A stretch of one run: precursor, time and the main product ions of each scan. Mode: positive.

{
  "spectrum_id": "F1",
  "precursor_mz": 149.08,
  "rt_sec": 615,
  "mz": [105.0336,107.0607,108.0560,108.0682,109.0639,121.0284,121.0650,121.1015,122.0712,131.0492,140.0816,149.0820],
  "I": [238,108,145,126,26,239,19,51,633,48,154,1000]
}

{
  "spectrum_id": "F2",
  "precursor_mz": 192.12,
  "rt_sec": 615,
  "mz": [108.0559,109.0765,110.0715,111.0795,112.0869,119.0493,124.0867,125.0818,133.0761,134.0712,136.0864,148.0870,149.0823,149.1063,150.1020,151.0977,152.1057,153.9848,165.1135,175.0977,192.1239],
  "I": [27,148,325,187,101,25,97,33,36,127,44,24,88,22,138,401,102,22,32,215,1000]
}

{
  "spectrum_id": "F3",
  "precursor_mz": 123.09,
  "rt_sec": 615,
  "mz": [106.1063,123.0917],
  "I": [45,1000]
}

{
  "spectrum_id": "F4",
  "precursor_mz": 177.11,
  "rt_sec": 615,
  "mz": [109.0764,110.0713,111.1505,122.0712,134.0715,135.0664,135.0910,136.0869,137.0949,149.0231,150.1026,159.0806,160.0864,177.1133],
  "I": [137,48,27,46,51,39,40,298,114,387,66,26,103,1000]
}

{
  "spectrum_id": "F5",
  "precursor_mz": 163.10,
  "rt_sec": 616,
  "mz": [101.0965,105.0339,107.0605,107.0709,108.0560,109.0763,110.0716,117.0698,119.0607,120.0557,121.0641,121.0761,122.0714,123.0792,132.0821,134.0709,136.0870,140.0816,145.0649,146.0713,163.0976],
  "I": [13,163,16,11,11,16,43,11,11,20,14,68,350,211,11,11,159,39,19,90,1000]
}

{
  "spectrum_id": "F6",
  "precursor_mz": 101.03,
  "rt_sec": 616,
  "mz": [101.0349,101.0714,101.0792,101.1076],
  "I": [735,1000,139,235]
}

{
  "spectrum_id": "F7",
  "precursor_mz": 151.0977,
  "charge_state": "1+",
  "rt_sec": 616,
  "mz": [107.0859,109.0650,109.0763,109.1014,110.0716,111.0794,124.0870,134.0713,151.0977],
  "I": [85,21,90,27,499,666,146,110,1000]
}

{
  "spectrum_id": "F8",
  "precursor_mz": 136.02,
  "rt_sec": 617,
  "mz": [107.0609,108.0558,109.0108,109.0762,119.0604,121.0641,121.0891,121.1020,136.0215],
  "I": [21,9,13,199,50,13,7,7,1000]
}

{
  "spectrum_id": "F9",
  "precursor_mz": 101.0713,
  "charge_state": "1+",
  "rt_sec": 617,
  "mz": [101.0349,101.0714,101.1077],
  "I": [631,1000,292]
}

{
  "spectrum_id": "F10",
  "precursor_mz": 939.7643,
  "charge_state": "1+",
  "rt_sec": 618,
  "mz": [207.0993,214.9852,229.0015,230.0011,230.9987,247.0118,473.3604,527.3685,603.5308,625.5127,639.4952,697.5293,809.6249,851.6683],
  "I": [130,34,152,75,66,31,31,362,83,152,56,73,1000,72]
}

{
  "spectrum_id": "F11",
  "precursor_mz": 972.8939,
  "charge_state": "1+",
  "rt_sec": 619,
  "mz": [187.8010,197.0116,198.9903,213.0064,214.9857,229.0012,230.9797,232.9957,247.0113,365.4265,404.2502,435.2771,449.2894,937.6890,937.8575,945.3615],
  "I": [40,140,55,290,425,1000,43,202,316,34,32,185,56,60,807,35]
}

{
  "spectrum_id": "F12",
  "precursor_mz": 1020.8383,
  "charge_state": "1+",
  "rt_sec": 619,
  "mz": [197.0121,198.9897,213.0065,214.9855,229.0011,232.9962,240.9835,247.0112,254.9625,254.9991,256.9787,267.0870,281.1043,283.0851,299.0809,325.0767,339.0939,403.2804,435.2754,493.2646,580.3873,601.4872,769.6736],
  "I": [101,63,314,229,1000,71,84,261,86,187,60,153,120,107,67,241,66,51,100,122,68,452,580]
}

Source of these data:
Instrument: qExactive
Method: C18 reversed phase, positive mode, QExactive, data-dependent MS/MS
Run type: blank
Project: Fermentation Festival Samples GNPS
